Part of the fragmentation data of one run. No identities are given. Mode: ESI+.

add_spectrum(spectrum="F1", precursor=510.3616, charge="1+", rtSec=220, m_z=[73.027,74.097,147.185,183.162,217.850,217.877,303.318,303.350,445.881], I=[2.7,100.0,6.9,29.6,9.3,11.3,5.2,4.2,2.8])

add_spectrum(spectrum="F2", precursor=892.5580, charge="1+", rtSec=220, m_z=[68.881,74.097,113.050,147.185,179.155,183.162,185.159,292.228,303.327,308.057,401.294,403.290], I=[4.2,70.7,4.6,12.1,3.5,100.0,17.2,8.0,10.5,3.6,25.6,16.8])

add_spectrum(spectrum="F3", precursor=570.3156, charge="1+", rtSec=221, m_z=[70.066,74.097,96.079,132.055,134.052,183.163,205.143,241.121], I=[7.3,90.4,16.9,100.0,25.2,7.6,9.8,7.0])

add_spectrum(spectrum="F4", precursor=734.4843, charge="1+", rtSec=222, m_z=[57.071,74.097,75.100,144.866,147.186,163.795,183.162,184.165,185.159,186.163,294.225,403.290,405.289,612.696], I=[1.8,100.0,2.2,1.6,12.2,1.3,53.1,2.5,50.4,2.2,3.8,1.8,1.8,2.1])

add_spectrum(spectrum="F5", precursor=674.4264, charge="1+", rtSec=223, m_z=[62.011,74.097,80.949,87.945,141.093,147.186,166.960,183.163,185.159,224.058,282.006,307.738,464.842], I=[4.9,100.0,4.5,5.7,5.5,14.7,5.5,78.8,15.1,6.9,5.4,5.0,5.9])

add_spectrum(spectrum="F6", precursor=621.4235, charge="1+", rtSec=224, m_z=[57.071,74.097,147.186,183.162,185.160,303.337], I=[1.1,100.0,9.5,55.9,14.4,1.0])

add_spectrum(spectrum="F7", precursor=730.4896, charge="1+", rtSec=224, m_z=[74.097,147.186,183.162,184.166,185.159,220.933,292.229,294.227,401.294,403.292], I=[100.0,13.2,90.4,1.3,17.8,2.0,4.4,2.5,2.1,2.6])

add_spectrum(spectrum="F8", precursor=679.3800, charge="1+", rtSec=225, m_z=[74.097,96.079,132.055,134.052,183.162,205.145,220.817,241.122,303.334,323.826,350.187,352.184,516.842,552.996,603.506], I=[66.0,10.8,100.0,18.4,17.8,13.6,11.8,14.0,4.8,3.9,9.8,9.3,3.9,3.8,3.8])

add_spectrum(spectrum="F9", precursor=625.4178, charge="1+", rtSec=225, m_z=[74.097,75.101,147.186,183.163,184.167,185.160,214.115,303.339], I=[100.0,3.1,8.9,25.5,3.6,33.6,2.6,7.9])

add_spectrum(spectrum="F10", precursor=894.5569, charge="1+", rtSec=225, m_z=[74.097,147.185,183.162,185.160,219.152,223.926,281.753,292.227,303.328,401.292,403.289,533.806,580.069,608.443], I=[87.7,14.7,100.0,27.5,19.8,3.4,3.7,4.7,4.5,12.2,21.1,4.8,4.4,4.2])

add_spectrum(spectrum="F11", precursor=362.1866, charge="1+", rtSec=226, m_z=[57.071,74.097,144.044,214.086,303.182], I=[15.5,100.0,15.9,8.2,5.0])

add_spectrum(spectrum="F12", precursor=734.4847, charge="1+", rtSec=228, m_z=[57.071,74.097,101.060,127.012,147.186,149.056,183.163,184.166,185.160,186.163,192.018,217.273,278.097,294.226,303.330,405.286,446.101,457.874], I=[2.1,100.0,15.9,2.0,11.7,2.0,61.3,3.3,52.8,2.1,2.5,6.2,2.0,3.0,4.8,3.4,2.2,2.2])

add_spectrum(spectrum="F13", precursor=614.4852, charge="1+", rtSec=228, m_z=[57.071,59.050,74.097,117.092,155.170,220.841,223.129], I=[13.0,18.6,100.0,4.1,2.6,3.2,6.8])

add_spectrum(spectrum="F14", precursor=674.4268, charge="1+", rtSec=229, m_z=[54.935,70.066,74.097,93.981,147.137,147.186,183.162,185.160,205.191,217.761,217.786,303.340,403.289,500.342,571.252], I=[5.2,8.2,100.0,4.8,5.3,10.1,82.8,13.6,6.0,10.5,31.4,10.9,5.5,5.1,6.5])

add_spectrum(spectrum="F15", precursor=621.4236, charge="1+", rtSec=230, m_z=[57.071,74.097,147.186,183.162,185.159,303.335], I=[1.8,100.0,8.9,46.1,11.6,1.9])

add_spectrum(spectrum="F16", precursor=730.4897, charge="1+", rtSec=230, m_z=[74.097,147.186,183.162,185.159,223.226,292.228,294.225,401.294,403.292], I=[100.0,13.9,87.1,16.3,1.5,4.7,1.9,2.1,1.5])

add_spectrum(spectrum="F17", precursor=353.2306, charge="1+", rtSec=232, m_z=[56.980,57.071,57.984,74.097,105.034,144.045,196.087,221.079,236.082,307.154,335.221,353.231], I=[4.0,5.6,4.0,9.1,5.2,4.4,10.4,9.3,10.8,5.7,7.8,100.0])

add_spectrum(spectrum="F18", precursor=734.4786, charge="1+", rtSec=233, m_z=[59.050,74.097,117.091,131.860,138.829,147.186,183.162,184.166,185.159,294.224,303.313,303.349,654.195], I=[37.1,100.0,7.7,1.8,2.4,17.2,50.0,3.6,50.9,4.1,4.1,3.0,2.0])

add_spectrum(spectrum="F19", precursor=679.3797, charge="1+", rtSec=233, m_z=[74.097,96.079,124.139,132.055,134.053,147.187,183.163,185.159,205.143,241.121,243.120,285.262,350.184,352.185,366.078,433.178], I=[60.6,8.0,3.5,100.0,17.7,4.6,20.2,8.4,17.5,11.0,7.1,3.8,8.7,7.0,3.8,4.0])

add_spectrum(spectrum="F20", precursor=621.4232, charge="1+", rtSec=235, m_z=[57.071,74.097,147.186,183.162,185.159,218.989], I=[1.6,100.0,9.7,54.4,11.4,1.8])

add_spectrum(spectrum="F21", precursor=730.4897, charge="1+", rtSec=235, m_z=[70.066,74.097,147.186,183.162,185.159,221.164,292.229,294.226,401.296], I=[2.1,100.0,13.5,79.0,13.2,1.6,2.8,2.1,2.0])

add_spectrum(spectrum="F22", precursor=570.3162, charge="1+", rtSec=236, m_z=[74.097,96.079,132.055,134.053,183.162,205.144,221.858,241.119,266.070], I=[72.8,11.3,100.0,26.2,9.1,9.8,8.0,6.5,5.0])

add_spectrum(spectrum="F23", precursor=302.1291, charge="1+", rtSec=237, m_z=[86.097,132.102,158.059,185.071,203.082,215.124,228.989,257.108,275.119,289.787,302.129], I=[9.0,6.2,7.5,8.9,10.2,5.3,4.9,12.8,14.6,4.8,100.0])

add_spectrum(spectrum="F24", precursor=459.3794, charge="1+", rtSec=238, m_z=[74.097,90.055,132.055,207.053,213.066,266.126,362.834,368.278,404.322], I=[100.0,8.5,22.4,5.6,11.2,10.7,5.4,8.0,6.8])

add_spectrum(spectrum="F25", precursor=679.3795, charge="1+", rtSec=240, m_z=[69.065,74.097,96.079,132.055,134.052,171.186,179.927,183.163,185.157,205.143,218.913,241.121,303.324,350.187,352.184,397.996,538.831], I=[4.1,60.8,11.2,100.0,20.2,4.0,4.1,20.4,4.8,16.0,5.0,15.3,11.4,7.8,8.4,4.1,4.6])

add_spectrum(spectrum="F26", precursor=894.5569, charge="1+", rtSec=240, m_z=[74.097,80.102,147.185,183.163,183.891,185.159,294.226,401.293,403.292,657.602], I=[55.2,6.1,19.0,100.0,5.3,38.3,10.6,16.6,30.0,5.6])

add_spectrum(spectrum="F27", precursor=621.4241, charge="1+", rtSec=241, m_z=[57.071,74.097,147.186,183.162,185.159], I=[1.1,100.0,11.5,54.6,13.2])

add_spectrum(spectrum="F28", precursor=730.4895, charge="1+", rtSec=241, m_z=[74.097,147.186,183.162,185.160,219.835,219.859,292.228,294.225,401.292,403.289], I=[100.0,13.2,89.1,15.9,1.6,1.3,4.3,1.9,2.1,1.4])

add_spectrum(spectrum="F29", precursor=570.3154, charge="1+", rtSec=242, m_z=[74.097,96.079,132.055,134.052,183.163,205.145,220.175,252.777,338.149,386.031,418.959,537.326], I=[82.9,14.2,100.0,23.9,12.3,11.3,8.2,4.9,4.7,4.6,5.7,5.9])

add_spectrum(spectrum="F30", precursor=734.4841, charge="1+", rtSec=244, m_z=[70.066,74.097,75.100,81.943,82.937,123.068,147.186,183.162,184.165,185.159,186.163,219.886,294.225,403.292,405.288], I=[3.2,100.0,2.9,1.8,1.9,1.6,14.0,46.5,4.0,44.9,2.3,5.0,3.9,3.2,2.3])

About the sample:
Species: Bacillus subtilis
Study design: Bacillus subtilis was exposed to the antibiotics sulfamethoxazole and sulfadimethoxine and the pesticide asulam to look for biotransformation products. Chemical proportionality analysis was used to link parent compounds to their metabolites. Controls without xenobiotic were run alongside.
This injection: treatment: untreated control
Dataset: ChemProp2-Xenobiotic Metabolism
Tags: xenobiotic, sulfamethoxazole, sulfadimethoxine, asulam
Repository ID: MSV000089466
